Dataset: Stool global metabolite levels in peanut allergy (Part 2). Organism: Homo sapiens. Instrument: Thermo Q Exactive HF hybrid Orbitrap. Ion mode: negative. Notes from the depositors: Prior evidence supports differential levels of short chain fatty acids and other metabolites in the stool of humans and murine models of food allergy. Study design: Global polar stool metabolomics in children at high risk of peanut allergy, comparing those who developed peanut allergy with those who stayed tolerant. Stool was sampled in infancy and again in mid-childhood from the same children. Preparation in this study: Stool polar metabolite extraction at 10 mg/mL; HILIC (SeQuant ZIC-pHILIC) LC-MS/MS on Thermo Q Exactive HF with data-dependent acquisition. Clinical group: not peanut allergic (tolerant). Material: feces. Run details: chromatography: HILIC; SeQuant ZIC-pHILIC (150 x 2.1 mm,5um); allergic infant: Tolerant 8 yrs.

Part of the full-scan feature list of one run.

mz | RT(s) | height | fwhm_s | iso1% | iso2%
128.035 | 1480 | 3.7e4 | 26 | - | -
93.018 | 1480 | 3.6e4 | 6 | - | -
116.928 | 1481 | 3.6e4 | 14 | - | -
89.008 | 1488 | 5.1e4 | 12 | - | -
115.076 | 1489 | 1.0e5 | 17 | - | -
101.023 | 1490 | 3.7e4 | 21 | - | -
74.990 | 1492 | 7.4e4 | 167 | - | -
89.039 | 1493 | 6.5e4 | 26 | - | -
308.883 | 1499 | 8.1e4 | 329 | - | -
101.023 | 1499 | 3.7e4 | 22 | - | -
121.029 | 1501 | 1.5e5 | 101 | - | -
115.076 | 1502 | 1.0e5 | 29 | - | -
328.879 | 1503 | 1.1e5 | 397 | - | -
105.935 | 1505 | 4.3e4 | 26 | - | -
89.008 | 1507 | 6.7e4 | 13 | - | -
117.018 | 1509 | 4.1e4 | 57 | - | -
96.976 | 1509 | 3.9e4 | 17 | - | -
89.038 | 1511 | 6.2e4 | 9 | - | -
95.979 | 1514 | 6.8e4 | 74 | - | -
93.018 | 1514 | 4.1e4 | 35 | - | -
394.851 | 1518 | 1.4e5 | 102 | - | -
341.868 | 1518 | 7.8e4 | 113 | - | -
87.008 | 1518 | 5.3e4 | 159 | - | -
94.963 | 1518 | 4.8e4 | 23 | - | -
89.008 | 1519 | 6.5e4 | 5 | - | -
101.023 | 1519 | 3.9e4 | 27 | - | -
361.865 | 1523 | 6.3e4 | 90 | - | -
89.038 | 1523 | 6.3e4 | 10 | - | -
258.909 | 1523 | 5.5e4 | 74 | - | -
105.935 | 1523 | 4.6e4 | 18 | - | -
92.033 | 1523 | 4.3e4 | 65 | - | -
73.028 | 1524 | 1.7e5 | 23 | - | -
447.833 | 1524 | 4.1e4 | 78 | - | -
101.980 | 1524 | 4.1e4 | 36 | - | -
93.018 | 1528 | 4.8e4 | 26 | - | -
129.055 | 1529 | 4.4e4 | 69 | - | -
291.895 | 1530 | 1.7e5 | 131 | 6 | -
115.076 | 1530 | 1.2e5 | 20 | - | -
434.843 | 1530 | 5.8e4 | 150 | - | -
171.138 | 1532 | 7.1e4 | 232 | - | -
414.847 | 1532 | 4.5e4 | 79 | - | -
105.935 | 1532 | 4.2e4 | 15 | - | -
115.039 | 1533 | 4.1e4 | 12 | - | -
128.035 | 1533 | 3.7e4 | 5 | - | -
89.039 | 1534 | 7.0e4 | 18 | - | -
238.913 | 1539 | 6.2e4 | 90 | - | -
101.023 | 1539 | 3.7e4 | 26 | - | -
115.075 | 1541 | 8.7e4 | 6 | 10 | -
500.815 | 1541 | 7.2e4 | 76 | - | -
128.034 | 1541 | 3.6e4 | 14 | - | -
73.028 | 1545 | 1.8e5 | 21 | - | -
105.935 | 1545 | 3.6e4 | 7 | - | -
116.071 | 1546 | 1.1e5 | 158 | - | -
89.009 | 1546 | 6.2e4 | 12 | - | -
100.967 | 1546 | 4.3e4 | 7 | - | -
115.076 | 1549 | 1.0e5 | 9 | - | -
91.039 | 1549 | 6.4e4 | 70 | - | -
311.891 | 1550 | 1.1e5 | 121 | - | -
92.021 | 1550 | 8.5e4 | 520 | - | -
344.877 | 1551 | 1.3e5 | 108 | - | -
89.038 | 1551 | 6.4e4 | 18 | - | -
129.055 | 1551 | 4.5e4 | 17 | - | -
101.002 | 1551 | 4.3e4 | 14 | - | -
105.935 | 1551 | 3.7e4 | 9 | - | -
467.829 | 1554 | 3.9e4 | 62 | - | -
93.018 | 1555 | 5.0e4 | 30 | - | -
100.966 | 1556 | 4.8e4 | 26 | - | -
172.957 | 1558 | 4.4e4 | 83 | - | -
101.980 | 1558 | 4.0e4 | 17 | - | -
128.035 | 1558 | 3.8e4 | 16 | - | -
101.023 | 1558 | 3.8e4 | 18 | - | -
73.028 | 1559 | 1.7e5 | 22 | - | -
89.008 | 1559 | 7.1e4 | 26 | - | -
95.979 | 1559 | 5.1e4 | 17 | - | -
105.935 | 1563 | 4.0e4 | 17 | - | -
128.034 | 1563 | 3.5e4 | 13 | - | -
115.076 | 1571 | 1.0e5 | 21 | - | -
364.873 | 1571 | 9.6e4 | 114 | - | -
117.018 | 1572 | 3.8e4 | 18 | - | -
91.039 | 1573 | 6.4e4 | 14 | - | -
93.018 | 1574 | 4.4e4 | 24 | - | -
105.935 | 1574 | 3.8e4 | 18 | - | -
111.019 | 1574 | 3.6e4 | 19 | - | -
116.071 | 1576 | 9.6e4 | 12 | - | -
101.003 | 1577 | 9.2e4 | 16 | - | -
89.039 | 1577 | 7.6e4 | 22 | - | -
440.860 | 1577 | 7.0e4 | 46 | - | -
95.979 | 1577 | 6.0e4 | 17 | - | -
145.006 | 1577 | 4.6e4 | 32 | - | -
111.019 | 1577 | 3.5e4 | 11 | - | -
96.987 | 1578 | 1.4e5 | 13 | - | -
94.963 | 1578 | 4.1e4 | 39 | - | -
98.966 | 1578 | 4.1e4 | 18 | - | -
89.008 | 1580 | 7.1e4 | 21 | - | -
378.886 | 1580 | 5.0e4 | 30 | - | -
91.005 | 1580 | 3.5e4 | 14 | - | -
73.028 | 1581 | 1.3e5 | 6 | - | -
506.832 | 1581 | 7.7e4 | 41 | - | -
91.039 | 1581 | 7.4e4 | 5 | - | -
718.761 | 1581 | 4.2e4 | 21 | - | -
128.035 | 1581 | 4.0e4 | 14 | - | -
115.039 | 1581 | 3.8e4 | 15 | - | -
92.033 | 1581 | 3.6e4 | 72 | - | -
200.932 | 1581 | 3.5e4 | 144 | - | -
334.896 | 1582 | 2.4e5 | 84 | 4 | -
347.885 | 1582 | 1.8e5 | 32 | 6 | -
206.949 | 1582 | 1.4e5 | 28 | - | -
612.796 | 1582 | 9.3e4 | 31 | - | -
145.983 | 1582 | 5.3e4 | 31 | - | -
124.001 | 1582 | 5.2e4 | 16 | - | -
268.924 | 1582 | 4.2e4 | 27 | - | -
312.914 | 1582 | 4.1e4 | 28 | - | -
98.024 | 1582 | 3.9e4 | 41 | - | -
523.820 | 1582 | 3.5e4 | 49 | - | -
140.977 | 1584 | 1.9e5 | 26 | - | -
272.922 | 1584 | 1.4e5 | 40 | - | -
101.980 | 1584 | 5.7e4 | 25 | - | -
484.850 | 1584 | 5.3e4 | 42 | - | -
824.725 | 1584 | 5.2e4 | 31 | - | -
356.904 | 1584 | 4.7e4 | 60 | - | -
96.987 | 1585 | 1.3e5 | 14 | - | -
144.943 | 1585 | 4.7e4 | 27 | - | -
96.976 | 1585 | 3.7e4 | 16 | - | -
100.966 | 1586 | 9.9e4 | 15 | - | -
367.881 | 1587 | 1.3e5 | 36 | 8 | -
101.060 | 1587 | 1.1e5 | 67 | - | -
145.978 | 1587 | 5.6e4 | 30 | - | -
89.039 | 1589 | 7.2e4 | 15 | - | -
503.823 | 1589 | 3.9e4 | 48 | - | -
84.990 | 1590 | 7.8e4 | 31 | - | -
101.023 | 1590 | 4.0e4 | 46 | - | -
105.935 | 1590 | 3.7e4 | 17 | - | -
145.007 | 1590 | 3.6e4 | 13 | - | -
450.841 | 1591 | 6.9e4 | 67 | - | -
129.055 | 1591 | 5.5e4 | 41 | - | -
101.003 | 1592 | 8.9e4 | 24 | - | -
124.001 | 1592 | 3.6e4 | 11 | - | -
73.028 | 1594 | 1.8e5 | 88 | - | -
397.859 | 1594 | 9.9e4 | 107 | - | -
417.855 | 1594 | 7.4e4 | 99 | - | -
93.018 | 1594 | 4.0e4 | 9 | - | -
128.035 | 1594 | 3.7e4 | 14 | - | -
89.008 | 1595 | 7.4e4 | 10 | - | -
117.018 | 1595 | 4.1e4 | 25 | - | -
101.980 | 1596 | 5.9e4 | 23 | - | -
93.000 | 1598 | 8.8e4 | 380 | - | -
75.008 | 1598 | 4.2e4 | 93 | - | -
100.967 | 1599 | 6.4e4 | 20 | - | -
96.987 | 1604 | 3.9e4 | 22 | - | -
129.055 | 1606 | 5.2e4 | 20 | - | -
128.034 | 1609 | 3.6e4 | 18 | - | -
308.883 | 1610 | 7.8e4 | 33 | - | -
93.018 | 1610 | 4.4e4 | 13 | - | -
105.935 | 1612 | 3.8e4 | 35 | - | -
101.980 | 1613 | 3.5e4 | 30 | - | -
116.071 | 1614 | 9.6e4 | 72 | - | -
414.847 | 1614 | 4.3e4 | 34 | - | -
121.029 | 1615 | 1.4e5 | 95 | - | -
87.008 | 1615 | 5.6e4 | 75 | - | -
361.865 | 1617 | 5.2e4 | 32 | - | -
447.833 | 1617 | 4.8e4 | 31 | - | -
93.018 | 1617 | 4.4e4 | 9 | - | -
178.950 | 1617 | 3.6e4 | 50 | - | -
115.076 | 1618 | 1.4e5 | 96 | 2 | -
255.901 | 1618 | 8.8e4 | 26 | - | -
92.033 | 1618 | 3.9e4 | 56 | - | -
341.868 | 1619 | 6.7e4 | 29 | - | -
235.904 | 1621 | 6.6e4 | 29 | - | -
288.887 | 1622 | 1.2e5 | 34 | - | -
95.979 | 1622 | 6.3e4 | 85 | - | -
129.055 | 1623 | 4.5e4 | 29 | - | -
101.023 | 1623 | 3.6e4 | 27 | - | -
89.008 | 1625 | 6.9e4 | 13 | - | -
91.039 | 1627 | 7.1e4 | 58 | - | -
101.023 | 1629 | 3.9e4 | 9 | - | -
92.021 | 1633 | 7.9e4 | 100 | - | -
93.018 | 1634 | 4.5e4 | 14 | - | -
89.039 | 1635 | 7.0e4 | 21 | - | -
90.027 | 1637 | 1.3e5 | 441 | - | -
89.008 | 1637 | 7.3e4 | 5 | - | -
244.905 | 1637 | 5.4e4 | 12 | - | -
310.878 | 1637 | 4.1e4 | 13 | - | -
94.963 | 1637 | 3.9e4 | 18 | - | -
204.913 | 1640 | 2.1e5 | 21 | - | -
238.889 | 1642 | 6.4e4 | 23 | - | -
260.880 | 1642 | 4.6e4 | 73 | - | -
93.018 | 1642 | 4.1e4 | 17 | - | -
162.939 | 1644 | 5.9e4 | 32 | - | -
101.023 | 1644 | 4.1e4 | 29 | - | -
96.976 | 1646 | 3.5e4 | 19 | - | -
116.936 | 1647 | 7.2e4 | 8 | - | -
128.035 | 1647 | 4.4e4 | 40 | - | -
97.983 | 1649 | 5.9e4 | 7 | - | -
74.967 | 1651 | 6.4e4 | 9 | - | -
115.039 | 1651 | 3.5e4 | 25 | - | -
92.033 | 1653 | 4.2e4 | 13 | - | -
89.008 | 1654 | 8.2e4 | 34 | - | -
161.957 | 1654 | 6.9e4 | 15 | - | -
140.005 | 1654 | 4.2e4 | 7 | - | -
94.963 | 1654 | 4.0e4 | 20 | - | -
140.939 | 1654 | 3.8e4 | 13 | - | -
222.885 | 1656 | 1.8e5 | 36 | - | -
117.962 | 1656 | 9.7e4 | 12 | - | -
123.980 | 1656 | 6.4e4 | 9 | - | -
120.972 | 1656 | 5.0e4 | 21 | - | -
91.005 | 1656 | 3.8e4 | 58 | - | -
129.091 | 1656 | 3.8e4 | 70 | - | -
116.935 | 1657 | 2.2e5 | 15 | - | -
116.981 | 1657 | 1.8e5 | 6 | - | -
145.050 | 1657 | 4.0e4 | 11 | - | -
221.890 | 1657 | 3.5e4 | 6 | - | -
322.841 | 1659 | 8.5e4 | 25 | - | -
129.055 | 1659 | 6.5e4 | 14 | - | -
174.914 | 1659 | 4.3e4 | 14 | - | -
200.941 | 1660 | 2.0e5 | 48 | - | -
171.138 | 1660 | 8.7e4 | 41 | - | -
101.060 | 1660 | 8.1e4 | 22 | - | -
183.965 | 1660 | 7.2e4 | 11 | - | -
238.865 | 1660 | 6.2e4 | 24 | - | -
117.953 | 1660 | 5.8e4 | 9 | - | -
432.737 | 1660 | 4.9e4 | 18 | - | -
96.988 | 1660 | 4.6e4 | 23 | - | -
440.770 | 1660 | 4.2e4 | 20 | - | -
210.881 | 1660 | 4.1e4 | 26 | - | -
116.982 | 1661 | 2.5e5 | 7 | - | -
282.888 | 1661 | 2.1e5 | 32 | - | -
358.799 | 1661 | 1.8e5 | 27 | - | -
199.908 | 1661 | 1.5e5 | 23 | - | -
244.931 | 1661 | 1.1e5 | 32 | - | -
598.732 | 1661 | 1.1e5 | 18 | - | -
200.909 | 1661 | 9.7e4 | 24 | - | -
240.857 | 1661 | 9.6e4 | 19 | - | -
198.955 | 1661 | 9.3e4 | 8 | - | -
184.929 | 1661 | 7.5e4 | 45 | - | -
236.926 | 1661 | 7.4e4 | 21 | - | -
123.980 | 1661 | 7.1e4 | 14 | - | -
337.821 | 1661 | 6.9e4 | 20 | - | -
414.766 | 1661 | 6.1e4 | 22 | - | -
458.756 | 1661 | 6.0e4 | 20 | - | -
174.985 | 1661 | 5.4e4 | 329 | - | -
76.969 | 1661 | 4.6e4 | 5 | - | -
115.039 | 1661 | 4.3e4 | 23 | - | -
342.825 | 1661 | 3.6e4 | 26 | - | -
420.800 | 1663 | 1.9e5 | 31 | - | -
430.740 | 1663 | 9.8e4 | 19 | - | -
256.861 | 1663 | 6.8e4 | 28 | - | -
299.865 | 1663 | 6.2e4 | 23 | - | -
262.910 | 1663 | 5.5e4 | 18 | - | -
179.929 | 1663 | 5.3e4 | 15 | - | -
176.071 | 1663 | 4.6e4 | 9 | - | -
116.936 | 1664 | 2.5e5 | 11 | - | -
216.907 | 1664 | 6.6e4 | 34 | - | -
360.798 | 1664 | 6.6e4 | 24 | - | -
574.686 | 1664 | 4.4e4 | 10 | - | -
101.023 | 1664 | 4.0e4 | 14 | - | -
620.713 | 1664 | 4.0e4 | 11 | - | -
282.867 | 1664 | 3.9e4 | 19 | - | -
614.640 | 1664 | 3.8e4 | 10 | - | -
135.044 | 1664 | 3.5e4 | 27 | - | -
538.728 | 1665 | 8.3e4 | 18 | - | -
95.967 | 1665 | 6.6e4 | 16 | - | -
88.039 | 1665 | 6.3e4 | 32 | - | -
129.055 | 1665 | 5.8e4 | 17 | - | -
520.756 | 1665 | 5.8e4 | 25 | - | -
140.939 | 1665 | 4.8e4 | 21 | - | -
111.019 | 1665 | 3.9e4 | 32 | - | -
151.039 | 1665 | 3.6e4 | 9 | - | -
97.983 | 1666 | 1.9e5 | 28 | - | -
130.087 | 1666 | 1.8e5 | 191 | - | -
498.774 | 1666 | 1.7e5 | 19 | - | -
474.730 | 1666 | 1.5e5 | 19 | - | -
376.771 | 1666 | 1.4e5 | 19 | - | -
74.967 | 1666 | 1.3e5 | 25 | - | -
636.686 | 1666 | 1.2e5 | 18 | - | -
218.914 | 1666 | 1.1e5 | 24 | - | -
256.870 | 1666 | 8.9e4 | 19 | - | -
340.814 | 1666 | 6.9e4 | 20 | - | -
514.684 | 1666 | 6.1e4 | 12 | - | -
244.893 | 1666 | 6.1e4 | 13 | - | -
638.685 | 1666 | 5.8e4 | 15 | - | -
674.642 | 1666 | 5.3e4 | 12 | - | -
612.642 | 1666 | 5.3e4 | 14 | - | -
194.949 | 1666 | 5.1e4 | 26 | - | -
244.910 | 1666 | 4.9e4 | 15 | - | -
105.935 | 1666 | 4.3e4 | 24 | - | -
698.687 | 1666 | 3.7e4 | 16 | - | -
536.730 | 1668 | 2.0e5 | 20 | - | -
182.910 | 1668 | 1.7e5 | 25 | - | -
294.826 | 1668 | 1.6e5 | 23 | - | -
159.965 | 1668 | 1.2e5 | 27 | - | -
382.844 | 1668 | 1.0e5 | 29 | - | -
512.685 | 1668 | 9.8e4 | 15 | - | -
500.773 | 1668 | 6.9e4 | 19 | - | -
93.018 | 1668 | 6.5e4 | 9 | - | -
128.035 | 1668 | 5.9e4 | 16 | - | -
476.728 | 1668 | 5.9e4 | 22 | - | -
422.798 | 1668 | 5.7e4 | 23 | - | -
188.980 | 1668 | 4.4e4 | 7 | - | -
392.775 | 1668 | 4.3e4 | 19 | - | -
284.886 | 1668 | 4.2e4 | 12 | - | -
238.876 | 1668 | 4.1e4 | 11 | - | -
194.907 | 1668 | 3.6e4 | 19 | - | -
144.954 | 1669 | 2.1e5 | 32 | - | -
116.071 | 1669 | 9.2e4 | 23 | - | -
96.001 | 1669 | 6.8e4 | 13 | - | -
115.975 | 1669 | 6.4e4 | 21 | - | -
138.991 | 1669 | 5.9e4 | 17 | - | -
156.951 | 1669 | 4.9e4 | 5 | - | -
736.641 | 1669 | 3.7e4 | 6 | - | -
100.964 | 1670 | 1.7e5 | 33 | - | -
161.944 | 1670 | 9.5e4 | 31 | - | -
362.860 | 1670 | 9.2e4 | 24 | - | -
90.027 | 1670 | 9.2e4 | 17 | - | -
198.855 | 1670 | 7.8e4 | 6 | - | -
139.945 | 1670 | 7.2e4 | 6 | - | -
89.009 | 1670 | 7.0e4 | 6 | - | -
236.797 | 1670 | 6.1e4 | 5 | - | -
115.974 | 1670 | 5.9e4 | 29 | - | -
278.852 | 1670 | 5.5e4 | 27 | - | -
95.968 | 1670 | 5.4e4 | 13 | - | -
166.936 | 1670 | 4.8e4 | 9 | - | -
72.980 | 1670 | 4.4e4 | 17 | - | -
202.901 | 1670 | 4.2e4 | 24 | - | -
101.023 | 1670 | 4.0e4 | 28 | - | -
154.950 | 1670 | 3.7e4 | 20 | - | -
200.920 | 1670 | 3.7e4 | 7 | - | -
119.001 | 1671 | 2.4e5 | 32 | - | -
140.978 | 1671 | 1.4e5 | 30 | - | -
89.038 | 1671 | 8.2e4 | 26 | - | -
145.949 | 1671 | 4.8e4 | 24 | - | -
94.963 | 1671 | 4.0e4 | 31 | - | -
91.037 | 1671 | 3.9e4 | 26 | - | -
437.777 | 1671 | 3.9e4 | 11 | - | -
87.008 | 1671 | 3.8e4 | 12 | - | -
163.950 | 1671 | 3.5e4 | 10 | - | -
160.986 | 1673 | 2.3e5 | 20 | - | -
73.028 | 1674 | 1.3e5 | 5 | - | -
117.962 | 1674 | 9.8e4 | 6 | - | -
116.071 | 1674 | 9.3e4 | 12 | - | -
174.915 | 1674 | 5.2e4 | 24 | - | -
138.991 | 1674 | 4.6e4 | 7 | - | -
123.980 | 1675 | 7.8e4 | 13 | - | -
183.965 | 1675 | 6.4e4 | 21 | - | -
496.711 | 1675 | 4.7e4 | 23 | - | -
232.905 | 1675 | 3.6e4 | 12 | - | -
101.060 | 1676 | 8.7e4 | 32 | - | -
118.963 | 1676 | 8.1e4 | 12 | - | -
117.954 | 1676 | 7.7e4 | 32 | - | -
120.971 | 1677 | 3.8e4 | 20 | - | -
96.976 | 1677 | 3.5e4 | 16 | - | -
98.024 | 1679 | 3.6e4 | 14 | - | -
93.000 | 1680 | 8.0e4 | 28 | - | -
117.962 | 1680 | 7.1e4 | 7 | - | -
93.018 | 1680 | 4.7e4 | 17 | - | -
97.983 | 1681 | 8.7e4 | 6 | - | -
129.055 | 1681 | 5.5e4 | 18 | - | -
115.039 | 1681 | 3.7e4 | 15 | - | -
74.967 | 1682 | 7.1e4 | 9 | - | -
117.954 | 1685 | 5.2e4 | 10 | - | -
92.033 | 1685 | 3.7e4 | 58 | - | -
116.982 | 1686 | 1.2e5 | 7 | - | -
116.935 | 1686 | 6.1e4 | 7 | - | -
100.964 | 1687 | 4.5e4 | 9 | - | -
101.023 | 1688 | 3.9e4 | 32 | - | -
89.008 | 1690 | 7.5e4 | 7 | - | -
166.054 | 1691 | 9.2e4 | 131 | - | -
116.071 | 1691 | 8.6e4 | 35 | - | -
128.035 | 1691 | 4.3e4 | 23 | - | -
117.954 | 1691 | 4.2e4 | 10 | - | -
73.028 | 1692 | 1.5e5 | 11 | - | -
93.018 | 1692 | 5.4e4 | 14 | - | -
97.983 | 1692 | 3.7e4 | 6 | - | -
87.008 | 1694 | 5.8e4 | 72 | - | -
98.024 | 1694 | 4.1e4 | 8 | - | -
91.039 | 1695 | 6.7e4 | 65 | - | -
89.008 | 1696 | 7.5e4 | 5 | - | -
129.055 | 1696 | 4.4e4 | 25 | - | -
94.963 | 1696 | 3.9e4 | 30 | - | -
115.076 | 1697 | 1.0e5 | 89 | - | -
122.967 | 1700 | 5.5e4 | 12 | - | -
130.087 | 1702 | 1.4e5 | 117 | - | -
89.039 | 1704 | 6.8e4 | 20 | - | -
238.889 | 1704 | 6.3e4 | 54 | - | -
204.913 | 1708 | 1.5e5 | 42 | - | -
121.029 | 1708 | 1.4e5 | 49 | - | -
89.039 | 1711 | 4.4e4 | 5 | - | -
120.972 | 1711 | 4.0e4 | 24 | - | -
146.965 | 1712 | 1.0e5 | 12 | - | -
244.905 | 1712 | 4.5e4 | 29 | - | -
94.963 | 1712 | 4.4e4 | 24 | - | -
122.967 | 1713 | 1.1e5 | 13 | - | -
101.060 | 1713 | 1.0e5 | 112 | - | -
89.039 | 1713 | 7.2e4 | 17 | - | -
171.138 | 1713 | 5.7e4 | 70 | - | -
90.986 | 1713 | 3.5e4 | 20 | - | -
129.055 | 1721 | 3.9e4 | 14 | - | -
101.023 | 1723 | 3.9e4 | 8 | - | -
120.972 | 1724 | 3.7e4 | 13 | - | -
89.008 | 1725 | 7.2e4 | 24 | - | -
122.967 | 1727 | 1.4e5 | 16 | - | -
